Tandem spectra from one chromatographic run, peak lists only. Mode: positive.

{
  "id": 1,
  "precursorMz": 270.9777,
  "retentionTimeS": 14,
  "mz": [90.977,104.992,116.993,135.003,165.014,203.052,225.037],
  "intensity": [9,100,19,28,6,48,3]
}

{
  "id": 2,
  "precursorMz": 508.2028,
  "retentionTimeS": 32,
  "mz": [120.081,121.084,131.049,149.060,166.087,167.090,347.096],
  "intensity": [96,9,4,6,100,11,3]
}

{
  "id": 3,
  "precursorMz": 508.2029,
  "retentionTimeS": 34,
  "mz": [120.081,121.084,131.049,149.060,166.087,167.090],
  "intensity": [97,10,4,6,100,10]
}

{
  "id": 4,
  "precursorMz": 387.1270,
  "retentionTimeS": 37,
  "mz": [120.081,127.041,167.030,169.049,216.979,220.118,243.083,244.085,327.100,385.174,387.125],
  "intensity": [4,3,12,9,4,4,23,4,3,6,100]
}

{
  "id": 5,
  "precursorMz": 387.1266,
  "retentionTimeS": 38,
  "mz": [149.017,167.031,169.046,220.118,223.056,226.108,243.083,343.101,385.175,387.128],
  "intensity": [3,6,11,3,3,4,25,3,3,100]
}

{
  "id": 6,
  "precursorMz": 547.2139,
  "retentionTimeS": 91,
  "mz": [146.062,159.093,188.071,189.075,205.100,206.100],
  "intensity": [6,4,100,14,26,4]
}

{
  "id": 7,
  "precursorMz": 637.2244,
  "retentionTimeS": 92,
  "mz": [127.040,132.081,146.061,188.071,189.077,205.098,206.098,227.078,253.068,271.083,311.073,349.087,473.125,635.184],
  "intensity": [27,4,13,100,12,38,6,4,4,10,4,5,15,19]
}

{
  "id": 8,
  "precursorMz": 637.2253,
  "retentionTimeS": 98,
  "mz": [127.040,144.082,146.062,159.094,188.071,189.074,190.076,205.098,206.101,271.081,473.125,635.178],
  "intensity": [23,5,10,5,100,10,4,40,5,8,11,14]
}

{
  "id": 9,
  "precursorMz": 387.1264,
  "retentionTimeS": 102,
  "mz": [146.060,167.030,169.049,188.071,189.076,226.107,243.084,387.127],
  "intensity": [8,10,8,20,5,8,32,100]
}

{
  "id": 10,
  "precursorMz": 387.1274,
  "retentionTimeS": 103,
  "mz": [126.053,127.043,167.032,169.047,188.068,226.107,243.084,387.130],
  "intensity": [4,5,11,12,8,5,29,100]
}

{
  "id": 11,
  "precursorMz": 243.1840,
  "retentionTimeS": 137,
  "mz": [81.069,84.081,85.065,101.022,102.092,103.093,105.036,106.037,123.117,128.110,145.050,146.055,162.078,184.173,193.139,202.107,203.111],
  "intensity": [11,17,12,5,100,6,5,6,31,8,71,5,5,6,5,73,10]
}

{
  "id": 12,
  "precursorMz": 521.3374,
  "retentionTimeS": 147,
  "mz": [102.091,128.105,145.047,164.036,182.046,302.195,485.301,485.360,486.364,487.369],
  "intensity": [32,7,3,43,9,11,6,100,42,4]
}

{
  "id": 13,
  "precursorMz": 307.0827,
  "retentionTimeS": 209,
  "mz": [105.070,117.070,127.040,133.065,144.057,145.066,153.054,159.080,161.060,171.043,174.064,177.055,181.051,182.056,187.077,189.054,191.073,193.051,205.048,205.083,215.072,233.082],
  "intensity": [7,5,71,9,4,9,26,7,22,5,6,11,100,8,13,32,8,4,6,4,20,39]
}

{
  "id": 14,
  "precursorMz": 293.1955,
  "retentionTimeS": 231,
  "mz": [72.081,102.090,138.130,157.057,171.071,175.065,176.059,189.081,193.075,193.124,194.083,202.126,207.094,211.128,212.096,230.108,231.112,248.080,248.117,249.123,257.121,275.131],
  "intensity": [45,5,6,4,6,9,4,8,11,5,8,7,7,4,40,100,8,6,76,11,15,5]
}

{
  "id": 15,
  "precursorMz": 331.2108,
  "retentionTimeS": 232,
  "mz": [115.041,123.117,147.045,149.060,150.065,165.092,192.089,255.156,293.096,294.246,331.212],
  "intensity": [7,6,5,18,5,5,6,12,6,5,100]
}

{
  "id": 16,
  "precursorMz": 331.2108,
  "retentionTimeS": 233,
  "mz": [105.034,115.038,123.119,131.004,149.061,184.086,202.102,255.158,256.160,312.254,329.200,331.210],
  "intensity": [3,8,5,3,12,3,3,9,3,5,6,100]
}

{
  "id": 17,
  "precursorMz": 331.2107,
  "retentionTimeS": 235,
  "mz": [105.034,137.058,147.046,149.058,150.065,159.093,177.017,184.088,186.100,202.112,230.095,255.159,256.162,258.090,301.095,329.197,331.210],
  "intensity": [4,2,2,5,2,8,2,10,3,4,2,11,3,6,3,2,100]
}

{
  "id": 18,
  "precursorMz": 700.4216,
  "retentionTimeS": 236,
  "mz": [147.044,175.042,177.055,187.076,188.165,203.071,205.086,206.092,217.087,235.097,236.098,262.146,263.149,292.156,333.218,334.217,363.230,364.233,448.320,567.309,682.420,700.419],
  "intensity": [4,4,13,4,13,6,31,4,7,38,5,9,3,4,18,3,12,3,5,10,4,100]
}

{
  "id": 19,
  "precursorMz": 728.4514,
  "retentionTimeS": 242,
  "mz": [112.112,147.045,187.075,192.159,205.087,206.089,262.145,263.148,276.159,315.209,333.219,537.298,538.302,539.307,670.410,728.451],
  "intensity": [5,11,5,3,55,6,30,6,17,6,14,97,34,6,4,100]
}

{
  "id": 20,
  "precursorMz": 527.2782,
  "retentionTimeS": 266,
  "mz": [119.050,145.030,147.045,148.049,159.083,175.039,176.045,177.056,178.058,187.076,203.070,204.076,205.087,206.090,217.088,218.089,235.097,236.100],
  "intensity": [4,21,47,5,7,43,5,89,8,22,12,4,100,13,15,4,85,18]
}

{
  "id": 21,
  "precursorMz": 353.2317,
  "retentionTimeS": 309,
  "mz": [93.069,135.118,351.187,353.232],
  "intensity": [4,5,4,100]
}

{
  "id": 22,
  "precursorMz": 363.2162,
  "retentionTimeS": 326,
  "mz": [185.043,203.055,255.156,363.215],
  "intensity": [5,11,3,100]
}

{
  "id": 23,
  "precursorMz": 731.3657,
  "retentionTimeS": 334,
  "mz": [95.085,123.120,151.147,161.135,163.150,229.142,243.214,244.218,261.223,262.225,279.233,280.235,315.209,353.271,354.271,365.105,389.248,390.252,391.208,391.245,407.260,414.238],
  "intensity": [10,5,5,5,5,6,10,5,43,11,60,8,9,29,5,7,100,21,5,32,7,5]
}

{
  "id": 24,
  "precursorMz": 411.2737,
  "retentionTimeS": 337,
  "mz": [409.260,411.274],
  "intensity": [14,100]
}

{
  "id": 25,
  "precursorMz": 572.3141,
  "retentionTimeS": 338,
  "mz": [104.108,125.000,140.067,184.074,185.076,258.110,518.328,572.312],
  "intensity": [21,5,5,100,5,5,5,26]
}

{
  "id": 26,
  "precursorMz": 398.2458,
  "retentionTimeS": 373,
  "mz": [362.267,363.270,379.320,395.277,396.279],
  "intensity": [100,9,13,12,6]
}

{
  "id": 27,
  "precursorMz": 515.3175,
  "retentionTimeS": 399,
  "mz": [86.098,104.107,140.068,146.983,184.073,313.274,314.274,335.195,459.250,460.251,478.273,478.331],
  "intensity": [6,43,8,23,11,26,3,4,100,12,3,4]
}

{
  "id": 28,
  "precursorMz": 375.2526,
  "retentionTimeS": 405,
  "mz": [95.084,121.102,135.118,265.254,317.211,375.253],
  "intensity": [5,7,13,8,6,100]
}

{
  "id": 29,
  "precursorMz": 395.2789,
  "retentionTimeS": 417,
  "mz": [265.247,379.312,393.260,395.279],
  "intensity": [4,3,12,100]
}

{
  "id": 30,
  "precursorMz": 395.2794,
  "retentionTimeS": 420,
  "mz": [379.320,393.263,395.279],
  "intensity": [3,12,100]
}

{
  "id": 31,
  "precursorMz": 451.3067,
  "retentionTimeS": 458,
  "mz": [153.130,211.131,263.164,264.168,451.305],
  "intensity": [2,10,28,3,100]
}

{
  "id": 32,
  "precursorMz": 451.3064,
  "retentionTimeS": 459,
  "mz": [95.089,135.003,135.116,211.132,212.136,263.163,264.169,451.306],
  "intensity": [1,1,1,11,1,24,6,100]
}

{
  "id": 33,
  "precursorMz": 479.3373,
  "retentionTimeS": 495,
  "mz": [185.042,203.053,211.131,212.135,239.165,263.165,264.166,291.196,292.200,365.113,479.338],
  "intensity": [4,7,7,3,5,13,4,15,3,9,100]
}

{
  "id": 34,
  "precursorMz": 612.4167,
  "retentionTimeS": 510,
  "mz": [117.093,313.195,371.241,389.256,447.296,448.289,505.336,612.420],
  "intensity": [4,4,4,6,9,4,5,100]
}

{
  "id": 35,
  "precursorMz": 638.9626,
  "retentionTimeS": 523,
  "mz": [117.090,175.131,233.181,303.147,331.211,389.252,447.285,505.337],
  "intensity": [78,33,34,41,44,100,49,42]
}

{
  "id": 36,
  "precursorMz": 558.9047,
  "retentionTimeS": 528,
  "mz": [331.204,333.191,375.201,377.211,419.224],
  "intensity": [50,100,49,69,79]
}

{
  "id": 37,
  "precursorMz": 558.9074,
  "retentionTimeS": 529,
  "mz": [117.090,133.087,177.113,289.162,331.209,333.191,365.111,377.214],
  "intensity": [27,24,34,25,34,100,26,47]
}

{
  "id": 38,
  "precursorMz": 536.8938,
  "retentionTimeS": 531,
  "mz": [175.132,177.110,185.043,282.281,289.163,333.189,365.104,375.206,377.221],
  "intensity": [57,62,40,67,54,100,92,56,63]
}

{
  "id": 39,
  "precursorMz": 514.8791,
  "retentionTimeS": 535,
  "mz": [289.168,333.195,373.227],
  "intensity": [100,82,69]
}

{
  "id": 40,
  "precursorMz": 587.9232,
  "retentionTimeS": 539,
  "mz": [89.059,117.090,133.088,289.163,313.200,333.190,375.205,377.212,502.328,586.334],
  "intensity": [35,27,30,52,26,100,28,58,39,27]
}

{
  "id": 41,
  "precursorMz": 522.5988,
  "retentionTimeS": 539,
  "mz": [184.077,185.042,270.317,341.307,507.424,522.597],
  "intensity": [5,7,2,9,3,100]
}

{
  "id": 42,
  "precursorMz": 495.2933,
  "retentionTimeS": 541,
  "mz": [423.272,424.271,495.292],
  "intensity": [18,5,100]
}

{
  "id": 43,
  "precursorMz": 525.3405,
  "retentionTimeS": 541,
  "mz": [185.042,341.306,342.310,365.104,381.332,522.411,522.488,522.531,522.598,523.518,523.599,525.340],
  "intensity": [6,8,2,2,1,2,1,2,39,1,20,100]
}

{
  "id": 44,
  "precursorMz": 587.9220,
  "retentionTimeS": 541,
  "mz": [89.062,116.073,117.090,184.071,289.170,294.208,333.189,365.106,377.202,525.339],
  "intensity": [51,54,64,79,59,54,100,61,53,82]
}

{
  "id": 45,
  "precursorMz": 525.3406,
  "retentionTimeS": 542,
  "mz": [185.042,341.305,342.309,365.109,522.414,522.598,523.601,525.340],
  "intensity": [6,9,3,3,3,67,32,100]
}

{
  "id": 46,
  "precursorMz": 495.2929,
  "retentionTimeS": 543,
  "mz": [365.105,423.271,495.293],
  "intensity": [7,11,100]
}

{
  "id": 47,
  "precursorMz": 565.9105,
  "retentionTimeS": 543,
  "mz": [89.062,117.093,133.086,169.193,272.698,282.278,289.164,308.295,309.302,326.302,327.313,333.187,334.194,365.103,377.220,378.218,399.274,419.232],
  "intensity": [27,24,37,18,17,40,39,100,17,29,19,68,20,42,33,18,18,18]
}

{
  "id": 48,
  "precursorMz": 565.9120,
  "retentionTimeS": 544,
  "mz": [89.062,117.090,282.278,308.295,309.297,326.313,333.189,365.107,377.215,378.220,495.292],
  "intensity": [28,31,71,100,29,32,47,56,31,25,41]
}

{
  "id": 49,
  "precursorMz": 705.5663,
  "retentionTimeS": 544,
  "mz": [183.177,184.075,203.056,211.131,365.105,366.111,449.323,455.372,495.444,496.447,503.364,505.392,517.425,604.546,605.550,703.480,703.548,705.566],
  "intensity": [3,11,3,3,23,3,7,3,3,3,3,4,5,4,3,4,19,100]
}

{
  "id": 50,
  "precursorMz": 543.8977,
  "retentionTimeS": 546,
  "mz": [117.090,239.236,289.164,333.187,334.193,365.110,371.235,377.217,419.217],
  "intensity": [35,30,97,100,36,50,33,73,30]
}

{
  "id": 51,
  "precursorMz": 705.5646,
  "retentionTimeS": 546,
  "mz": [184.072,211.129,239.240,339.279,365.104,427.340,449.320,450.328,455.383,477.351,495.438,505.384,517.416,605.547,703.548,705.564],
  "intensity": [7,6,3,3,27,3,6,3,3,5,4,3,4,4,26,100]
}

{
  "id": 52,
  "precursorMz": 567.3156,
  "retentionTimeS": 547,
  "mz": [282.286,308.293,309.296,326.311,365.109,423.266,495.212,495.293,496.296,567.314],
  "intensity": [4,4,2,2,3,3,2,28,8,100]
}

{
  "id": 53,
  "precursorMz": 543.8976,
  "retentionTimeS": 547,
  "mz": [239.235,289.167,333.190,365.107,377.210],
  "intensity": [58,62,73,100,52]
}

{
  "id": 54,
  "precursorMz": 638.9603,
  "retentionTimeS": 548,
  "mz": [117.092,133.086,177.112,289.162,294.210,301.271,311.296,333.190,334.193,365.104,377.216,378.220],
  "intensity": [43,67,48,84,48,56,50,74,60,44,100,38]
}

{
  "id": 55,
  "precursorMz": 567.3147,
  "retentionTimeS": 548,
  "mz": [203.049,282.281,308.294,310.316,365.103,495.294,496.294,567.314],
  "intensity": [3,3,8,3,5,24,7,100]
}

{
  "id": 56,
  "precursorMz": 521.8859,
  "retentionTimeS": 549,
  "mz": [184.075,270.319,365.107,377.217,381.331],
  "intensity": [100,56,76,54,73]
}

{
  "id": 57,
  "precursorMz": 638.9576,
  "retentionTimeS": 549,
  "mz": [89.060,117.092,133.087,177.111,283.261,289.164,294.214,301.271,333.188,377.208,378.220,385.261,399.267,636.137],
  "intensity": [41,49,58,48,34,49,49,36,100,30,34,33,37,37]
}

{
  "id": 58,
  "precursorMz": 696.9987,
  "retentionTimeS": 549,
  "mz": [99.081,117.091,157.118,175.131,227.166,233.178,331.214,383.319,389.252,409.335,437.361,447.292,465.395,466.399,467.403,495.441,505.331,563.380,597.485,599.500,600.496,621.425],
  "intensity": [27,46,29,61,28,32,29,28,43,81,37,86,26,27,50,100,38,26,27,62,36,35]
}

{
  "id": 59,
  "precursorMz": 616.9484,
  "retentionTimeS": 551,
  "mz": [89.062,144.077,289.159,294.214,301.270,333.191,375.193,377.216,385.260,389.256,393.970,419.223,447.290,455.984,475.989,477.989,539.960,540.010,558.020],
  "intensity": [19,13,55,15,20,43,20,30,14,13,23,16,22,14,17,35,14,100,15]
}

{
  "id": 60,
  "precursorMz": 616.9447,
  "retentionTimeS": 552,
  "mz": [89.060,117.092,133.084,294.716,333.187,365.108,373.962,377.216,399.270,419.231,429.284,457.980,476.004,477.995,540.011,558.004,565.330,614.487],
  "intensity": [43,22,21,23,66,31,19,53,25,19,20,19,22,31,100,35,19,20]
}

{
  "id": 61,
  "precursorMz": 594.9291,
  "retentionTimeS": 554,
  "mz": [89.061,117.092,177.110,221.134,261.152,272.202,289.160,301.270,308.295,309.298,310.317,333.187,365.109,377.212,389.253,521.301],
  "intensity": [63,50,29,32,31,31,59,27,37,39,32,100,33,76,34,25]
}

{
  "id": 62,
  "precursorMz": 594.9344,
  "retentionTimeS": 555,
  "mz": [71.085,89.060,117.091,250.185,289.159,309.301,333.185,365.104,377.211,401.261],
  "intensity": [29,43,42,32,47,52,100,39,81,64]
}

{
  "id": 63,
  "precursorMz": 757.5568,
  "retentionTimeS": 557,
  "mz": [184.073,329.243,401.265,402.268,403.271],
  "intensity": [40,7,100,22,3]
}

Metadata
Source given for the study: food metagenome
Acquired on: maXis
Preparation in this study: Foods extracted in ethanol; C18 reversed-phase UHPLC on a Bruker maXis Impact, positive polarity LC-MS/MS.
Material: food
Extract: ethanol
Dose: 1x dilution
Method: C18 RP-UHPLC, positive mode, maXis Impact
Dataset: FOOD Project - Plate 1
Accession: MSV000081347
